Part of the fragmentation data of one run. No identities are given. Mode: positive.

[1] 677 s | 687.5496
strong (>30%): 687.5574
medium (5-30%): 99.0856 116.9648 149.1330 177.1426 220.1800 226.1742 249.0328 385.3283 391.1981 505.3510 516.3254 547.4108 616.5135 617.5239 630.5251 633.5281 640.5524 647.0490 685.4152 685.5100 685.9797

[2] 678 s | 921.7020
strong (>30%): 921.7092
medium (5-30%): 107.9634 340.9619 394.6555 497.9477 607.3187 750.4836 767.4611
weak (<5%): 184.8833 280.9751 310.2698 424.1359 555.3043 591.4982 812.9844 835.0109 858.0168 868.5063 909.3074 919.6193

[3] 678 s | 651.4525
strong (>30%): 313.2140 314.2132 315.2299 383.2186 651.4579
medium (5-30%): 107.9938 137.0631 149.1261 168.1113 175.0412 217.1335 226.0454 257.1310 269.0936 315.1949 318.2417 331.2265 364.3623 567.3398 606.9789 632.1324 648.4584

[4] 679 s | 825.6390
strong (>30%): 825.6440
medium (5-30%): 687.5313 822.2213 823.2054 823.5330
weak (<5%): 119.9526 139.0957 175.0309 198.9711 210.0673 300.2524 351.2759 438.1558 510.0201 567.4203 591.4876 654.4896 780.3481 783.5445 822.4591 822.5615 823.0241

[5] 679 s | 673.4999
strong (>30%): 603.4884 605.5061 606.5223
medium (5-30%): 167.9866 181.1041 285.2415 301.2015 371.3047 468.9706 479.2000 542.2050 556.3209 604.4958 606.4858 607.5173 608.5360 635.0156 654.5612 671.5275 673.5081
weak (<5%): 390.2041 603.5452

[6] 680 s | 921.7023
strong (>30%): 921.7036
medium (5-30%): 309.2854
weak (<5%): 229.1360 310.2770 333.9153 365.2940 452.3443 453.2224 479.0038 509.3151 629.1804 653.4712 713.4532 767.5056 796.4744 807.0108 851.5565 852.5417 858.3488 882.5458 882.5927 888.4735

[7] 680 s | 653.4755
strong (>30%): 313.2111 653.4740
medium (5-30%): 174.1223 266.3060 314.2219 315.2320 341.2439 361.2300 363.3219 383.2053 385.2100 467.8970 603.3855 622.0373 651.4511
weak (<5%): 287.2325 316.2451 333.2263 333.2501 364.2541 583.2832 651.5667

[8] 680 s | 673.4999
strong (>30%): 605.5164 607.5206
medium (5-30%): 109.1028 137.1296 144.0632 187.0102 207.1156 219.1754 301.2176 325.1630 415.2027 446.9492 503.3085 508.9793 561.4265 562.4424 603.4982 604.5063 606.4954 606.5368 670.6141 671.5323

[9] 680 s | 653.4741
strong (>30%): 313.2043 315.2272 653.4670
medium (5-30%): 115.0763 156.9994 167.9910 287.2012 301.9098 314.1951 314.2220 316.2302 335.2491 341.0087 363.2296 383.2134 384.2344 385.2344 533.5060 589.5122 605.5206 650.4609 651.4370

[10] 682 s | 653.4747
strong (>30%): 313.2163 315.2271 653.4755
medium (5-30%): 107.9737 135.0011 163.0004 181.0457 273.1137 313.2690 335.2589 341.2460 362.3435 363.2499 383.2033 383.2364 483.0235 503.3198 525.2716 581.2590 583.2999 651.4547 651.5959

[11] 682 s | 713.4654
strong (>30%): 195.0049 713.4722
medium (5-30%): 123.1156 137.1267 159.1073 162.9909 207.2191 245.0941 278.1479 301.1532 401.2274 437.2634 438.2961 507.9933 523.4044 523.4696 524.5034 662.3597 673.5283 709.8495 711.2832 711.4423

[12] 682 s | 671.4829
strong (>30%): 603.4993 604.5004 605.5079
medium (5-30%): 107.9643 147.1196 177.1367 178.0914 249.0276 301.2249 302.9945 337.2724 419.2350 443.3540 501.3164 558.4903 572.4596 603.3895 603.7050 604.4679 606.5435 669.4407 669.4677

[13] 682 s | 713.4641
strong (>30%): 195.0025 713.4653
medium (5-30%): 123.0315 123.1190 163.1127 176.9944 219.1748 245.1265 273.1475 319.1680 333.3225 372.9622 433.1146 511.1493 523.4649 604.4995 644.4058 646.5698 653.4944 667.4857 710.5005 711.4258

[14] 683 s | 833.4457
strong (>30%): 765.4724
medium (5-30%): 198.9679 198.9913 254.0078 286.2330 507.1353 514.1724 527.1864 532.3356 603.4896 611.4648 613.3388 653.4706 655.5049 667.4809 677.4316 737.4935 766.4447 766.5209 767.4700 793.4650 798.4794

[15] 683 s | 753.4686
strong (>30%): 198.9760 713.4752 753.4747
medium (5-30%): 167.9933 199.0140 199.9829 215.0459 235.1377 329.1979 389.3371 432.2341 498.2703 511.2237 537.4989 579.3585 674.0029 691.4750 692.4999 714.4854 748.4236 749.5459 751.4719

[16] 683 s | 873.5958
strong (>30%): 873.6064
medium (5-30%): 132.1018 231.2107 254.0540 263.1731 268.0182 309.2767 355.1605 405.1161 406.2786 563.3719 624.2507 654.5009 658.5118 739.5081 797.6790 825.4342 838.0854 869.6347 870.5872 871.5308 871.6238

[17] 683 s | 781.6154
strong (>30%): 781.6150
medium (5-30%): 211.0520 365.6953 453.3163 620.3759 759.8777 779.4849 779.6371
weak (<5%): 158.9816 224.0751 284.9634 311.2844 325.1934 371.2144 443.2224 517.3201 525.2792 603.4739 612.4493 639.4101 779.1312 779.5692

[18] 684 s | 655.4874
strong (>30%): 315.2213 316.2292
medium (5-30%): 138.0871 241.0479 273.1891 279.9265 313.2176 314.2059 341.2419 356.2424 361.2305 363.2332 385.2359 386.2394 403.2351 540.9091 546.3614 587.5318 589.4579 590.4939 653.4577 653.5451

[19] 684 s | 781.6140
strong (>30%): 781.6061
medium (5-30%): 194.9953 197.0919 549.4726 713.4698 737.5328 778.1964
weak (<5%): 135.0725 238.9336 243.9383 267.1302 297.2067 315.1947 325.2734 505.0177 516.2773 525.3828 714.9749 739.6443 750.4746 766.3865 779.3902

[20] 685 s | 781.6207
strong (>30%): 183.0807 217.9792 225.0800 227.1595 278.3002 306.7044 319.2198 323.9409 391.2911 418.9976 445.3519 575.3582 581.0260 603.5318 713.4382 714.4799 714.9877 716.4664 742.9644 750.3671 778.5584 779.6066

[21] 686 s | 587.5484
strong (>30%): 587.5413
medium (5-30%): 137.0610 464.3355 584.5085
weak (<5%): 167.9872 181.1985 225.0074 264.1050 265.1896 287.9420 334.2736 373.1829 387.2540 450.2804 503.9696 541.4509 554.4808 558.0158 559.0081 584.4410 585.4780 585.5893

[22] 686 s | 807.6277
strong (>30%): 807.6299
medium (5-30%): 167.9967 198.9750 739.4451
weak (<5%): 102.9072 129.9861 158.9667 217.1272 225.1031 229.0288 283.2809 363.1206 466.3806 538.5090 671.4875 675.5311 693.4903 695.0005 740.4556 741.4343 804.2117 805.5424

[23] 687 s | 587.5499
strong (>30%): 137.0571 137.0854 138.0580 158.9691 182.0077 226.2139 233.1232 302.8650 455.9793 469.3689 495.4931 509.3639 584.5848 585.4388 585.5162 585.5606
medium (5-30%): 395.1865 417.1930 506.9835 584.4229

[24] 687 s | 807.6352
strong (>30%): 147.1153 158.9549 167.9783 295.1467 299.2541 302.9866 310.2863 367.0357 401.3069 467.1605 484.4099 529.3875 537.4739 603.4990 665.5643 668.0286 723.4903 739.4578 740.4875 775.3076 804.8636 805.6624

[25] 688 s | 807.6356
strong (>30%): 135.9730 137.0941 198.9688 199.9774 226.0806 313.2855 318.0173 334.3078 371.0631 463.8639 474.3566 551.4164 614.2721 664.5654 739.3593 739.4038 739.4689 739.5328 740.4393 740.5137 763.3738 767.5466

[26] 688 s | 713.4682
strong (>30%): 713.4711
medium (5-30%): 195.0053
weak (<5%): 123.1127 173.0208 205.2049 219.1733 225.0719 228.1200 245.0993 257.2202 259.2430 301.1457 303.2663 409.3789 523.4371 523.4756 537.0214 549.4896 559.8563 564.4622 642.3923 711.4875

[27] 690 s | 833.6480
strong (>30%): 833.6392
medium (5-30%): 198.9725 765.4630 767.4687
weak (<5%): 173.0768 181.9631 199.0241 201.0519 259.0555 309.2766 311.2366 341.1609 505.3688 523.2465 699.4291 714.4916 752.4086 766.4441 766.4820 769.4479 831.5820 831.6281

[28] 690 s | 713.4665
strong (>30%): 713.4683
medium (5-30%): 195.0034 523.4787
weak (<5%): 135.1204 149.1234 187.0613 221.0969 245.0999 279.2268 317.2118 409.1508 457.2643 524.5305 530.3273 566.2873 592.5070 601.3793 628.3685 642.3903 657.9883 694.8893 711.4400

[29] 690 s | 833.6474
strong (>30%): 833.6457
medium (5-30%): 198.9715 765.4592 766.4559
weak (<5%): 123.0461 138.1696 164.9207 238.9650 309.2757 311.2955 331.2978 537.3868 634.2264 716.5012 747.4078 766.3889 766.5724 766.9479 767.5396 831.5831 831.7086 831.8892

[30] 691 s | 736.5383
strong (>30%): 198.9772 565.3495 691.4958 692.4893
medium (5-30%): 123.1149 171.0032 195.0002 196.0172 209.1366 216.9864 323.3020 327.0836 364.1972 403.1752 423.1909 439.1972 497.2178 566.3370 566.3716 579.3628 579.3906 733.9564

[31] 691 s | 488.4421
strong (>30%): 151.0769
medium (5-30%): 152.0813 165.0924 277.9938 359.3256 361.3278 387.3235 389.3422 408.3753 409.3654 421.0379 432.8242 476.3265 485.2499 485.3362 486.3891
weak (<5%): 228.0715 361.3015 390.3446 416.0019

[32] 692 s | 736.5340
strong (>30%): 198.9703 439.2013 579.3404 691.4887
medium (5-30%): 163.0177 167.9621 311.3315 327.0762 450.4754 475.2424 549.4707 550.4957 551.4555 565.3080 565.3417 566.3056 566.3774 568.3543 572.4156 692.4412 692.4973 693.4945

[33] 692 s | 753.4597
strong (>30%): 198.9735 713.4677 714.4614
medium (5-30%): 173.1386 191.0296 199.9689 227.9987 416.2154 489.2657 489.3194 491.2618 562.4985 565.3329 566.3315 623.9135 691.4590 691.5197 692.4924 693.4964 705.4810 707.4943 751.4346

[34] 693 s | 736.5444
strong (>30%): 565.3125 579.3425 691.4849 692.4786
medium (5-30%): 135.1138 194.9970 198.9787 203.1658 229.8966 234.9898 283.2732 328.0807 425.2172 453.2130 466.3158 549.5045 565.1824 565.2760 580.3436 587.4965 593.3632 696.9603

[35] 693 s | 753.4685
strong (>30%): 198.9694 713.4576 714.4620 714.5233
medium (5-30%): 175.0590 199.9798 216.9788 327.0648 327.1112 375.2502 395.9589 407.2400 453.2523 455.2590 497.2123 519.2917 579.3442 691.4652 711.4432 713.9111 715.4357 715.4856

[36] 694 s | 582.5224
strong (>30%): 137.0588 347.2971
medium (5-30%): 137.1303 215.0517 251.1749 348.2965 351.0870 415.3705 428.3387 539.4090 579.4468
weak (<5%): 137.0145 138.0625 179.1086 196.0031 230.1866 309.2959 373.3119 427.3599 475.9969 502.9646 541.4446

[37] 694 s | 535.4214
strong (>30%): 535.4202
medium (5-30%): 109.1021 167.9946 177.0810 217.1239 282.2754 306.2296 307.8037 353.0381 363.7857 366.9805 399.2160 408.7851 415.1949 468.9907 493.8763 505.3795 532.3607 533.4913
weak (<5%): 199.1149

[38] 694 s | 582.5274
strong (>30%): 137.0595 347.2992
medium (5-30%): 108.0539 109.0666 138.0645 174.0480 309.1602 348.2971 349.2985
weak (<5%): 111.1149 176.0721 201.0739 251.1658 258.1310 263.2031 373.3132 399.3230 415.3588 428.3667 448.3900 469.3000 535.5300

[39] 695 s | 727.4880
strong (>30%): 195.0044 727.4791
medium (5-30%): 96.9610 163.1081 164.0091 293.0201 309.0847 371.2577 378.3532 415.3704 535.4646 537.4710 538.4562 562.5667 591.4764 686.4194 723.5787 723.6947 725.1458 725.4219 725.4768 725.8419

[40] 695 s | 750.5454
strong (>30%): 565.3487 691.4668 713.4690
medium (5-30%): 95.0825 151.1454 197.0038 198.9732 280.1194 301.2130 441.2225 453.2265 483.0886 489.2629 517.3093 543.2997 566.3447 580.3588 615.4894 692.4771 706.5225 712.4580 747.4972

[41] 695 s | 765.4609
strong (>30%): 198.9729 763.5988 765.4633
medium (5-30%): 176.9915 216.9821 287.1943 325.2834 501.2564 523.2348 549.4875 691.4560 763.6747 763.8180 763.8612
weak (<5%): 199.9797 449.1821 464.3440 465.3513 475.2293 502.2844 550.4872 707.5043

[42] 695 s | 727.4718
strong (>30%): 194.9997 195.0321 537.4938 559.4937 725.4918 725.8430
medium (5-30%): 115.9613 120.9751 130.1665 137.1381 175.0406 179.0876 395.0201 480.9887 535.4746 537.4512 642.2032 685.4192 685.4814 686.4847 707.4885 725.8886

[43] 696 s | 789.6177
strong (>30%): 789.6284
medium (5-30%): 98.0715 101.0721 140.9702 191.1482 210.9292 338.1611 414.0232 450.1227 559.3986 581.3383 584.0172 642.0599 655.2201 675.2062 723.5615 723.6299 724.6681 759.8730 785.4946 787.4055 787.5905

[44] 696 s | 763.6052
strong (>30%): 198.9736 763.6057
medium (5-30%): 176.9986 216.9767 234.9939 464.3556 476.2481 497.2315 501.2556 549.4833
weak (<5%): 287.2090 304.2860 313.2234 394.9894 475.2288 524.2600 681.0137 697.3271 705.5277 726.4941 761.5979 761.7769

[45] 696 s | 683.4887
strong (>30%): 615.4897
medium (5-30%): 123.1078 263.1060 616.5136 617.4897 617.5275 618.5414 680.7990 681.1148 681.4688
weak (<5%): 107.9651 192.0189 195.0461 199.1694 219.0626 313.2091 325.2504 441.3362 598.4239 615.3636 616.3998 643.9631

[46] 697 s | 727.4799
strong (>30%): 194.9974 727.4730
medium (5-30%): 97.1009 132.1022 183.0954 198.0789 226.9503 317.6776 360.3421 493.2668 535.4589 537.4910 538.1510 559.4811 575.4268 619.9499 659.5186 672.6403 725.1815 725.4373 725.5048 725.8251

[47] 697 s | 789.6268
strong (>30%): 789.6293
weak (<5%): 100.1124 150.9925 198.1908 229.0483 237.1117 248.0219 279.0705 341.2688 367.0707 373.3238 524.2169 705.4922 719.2643 731.6029 747.4348 759.5208 785.5150 786.4569 787.1893 787.5563 788.0233

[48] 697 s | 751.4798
strong (>30%): 615.4899 616.5128 691.5011 709.3705 710.3853 711.3699 713.4658
medium (5-30%): 155.1285 158.9649 198.9767 453.2072 565.3403 579.3696 691.4319 692.4920 694.3413 705.5175 713.3852 714.3182 714.4833 749.2324 749.2875

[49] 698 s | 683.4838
strong (>30%): 615.4948 616.4981
medium (5-30%): 313.2134 617.5101 681.1249 681.4688
weak (<5%): 199.9786 330.2082 347.3068 377.3315 381.1456 467.8230 536.3563 592.2855 616.4039 618.5127 681.4221 681.8174

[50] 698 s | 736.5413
strong (>30%): 565.3394 691.4717 691.5117 692.4949
medium (5-30%): 158.9814 168.0493 189.1683 194.1522 194.9993 198.9800 327.0847 439.2260 540.5338 566.3735 579.3698 603.5017 680.7993 692.4344 692.5981 693.4820 694.4938 720.5949

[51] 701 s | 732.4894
strong (>30%): 195.0046
medium (5-30%): 95.0834 136.9889 173.0695 176.9956 197.0016 199.0000 236.1028 389.2208 395.3077 476.3666 535.4509 537.4990 539.4572 560.4714 579.3461 691.4904 727.4110 728.4830 729.3725 729.4691 729.5305

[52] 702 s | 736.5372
strong (>30%): 565.3434 691.4827 693.4882
medium (5-30%): 163.1419 195.0066 201.0010 216.9837 264.1247 341.1544 343.1825 361.1577 453.2190 453.2471 454.2104 497.2321 549.4862 563.3265 566.3470 691.3605 691.5720 692.4928 694.4922

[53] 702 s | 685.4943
strong (>30%): 617.5157 618.5248
medium (5-30%): 615.4861 619.5242
weak (<5%): 126.0965 184.1242 185.1032 389.3156 412.2312 476.2140 536.3901 563.5251 616.4800 616.5043 616.5804 617.3951 620.5314 681.8163 682.3057 683.4053

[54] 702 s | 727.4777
strong (>30%): 194.9988 727.4817
medium (5-30%): 129.9966 157.0883 167.9941 194.9699 195.0269 226.0595 276.1529 277.1407 347.2092 453.1808 474.9666 535.4673 555.3967 723.2370 724.8365 725.1342 725.1671 725.4336 725.4783 725.5496

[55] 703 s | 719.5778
strong (>30%): 194.9971 719.5700
medium (5-30%): 109.0996 163.1495 176.9769 177.1585 200.1653 217.0280 227.0924 347.2652 440.2228 493.2352 509.4103 523.4567 529.3145 549.4675 565.3687 597.0283 645.7203 702.5879 717.4028 717.4677

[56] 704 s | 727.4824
strong (>30%): 727.4883
medium (5-30%): 195.0033 725.4894
weak (<5%): 117.9635 133.9799 137.1127 147.1222 149.1301 247.0457 303.2693 569.5600 587.5403 617.4758 621.1149 680.5162 685.4212 705.5063 708.5000 724.7833 725.1049 725.1581 725.8212

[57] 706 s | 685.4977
strong (>30%): 617.5076 619.5294 619.5508
medium (5-30%): 124.0869 127.1483 315.2166 341.2040 443.2096 615.4869 615.5402 615.5801 616.4919 618.5037 618.5516 618.6771 620.5381 621.5858 681.8198
weak (<5%): 284.9360 346.2215 552.3897 619.0005

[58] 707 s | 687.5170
strong (>30%): 617.4677 617.5076 619.5150 620.5367
medium (5-30%): 107.0809 119.9526 168.9984 199.8017 205.1527 315.0717 349.2299 438.2236 443.9200 505.4182 618.4793 618.5265 618.6175 619.4224 619.6555 621.5420 684.9340 685.4321

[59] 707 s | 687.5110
strong (>30%): 617.5078 619.5286 620.5138
medium (5-30%): 618.5144 621.5366 684.9122
weak (<5%): 248.2142 313.2159 327.2928 349.2682 370.1769 421.2126 439.2259 465.7499 466.3537 565.0050 619.4076 621.5892 642.5110 646.9856 684.4179 685.3503

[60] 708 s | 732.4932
strong (>30%): 195.0014 728.4894
medium (5-30%): 95.0926 97.1048 252.0967 299.2640 431.3313 489.2467 537.4942 538.4789 539.4927 579.3646 663.5720 691.4602 729.4092 729.4984 730.4673 730.5125 732.4927
weak (<5%): 201.1617 233.1169 727.4959

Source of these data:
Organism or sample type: Trachymyrmex septentrionalis fungus garden (with Leucoagaricus fungus)
Acquired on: maXis
Extract: dichloromethane-methanol 2:1
Setting: North Carolina (colony collection site)
Latitude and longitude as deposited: 34.39 N, 79.00 W
Method: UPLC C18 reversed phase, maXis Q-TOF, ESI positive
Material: fungus garden
Health: healthy
Project: Fungus-growing T. septentrionalis Gardens Extracts LC-MS/MS
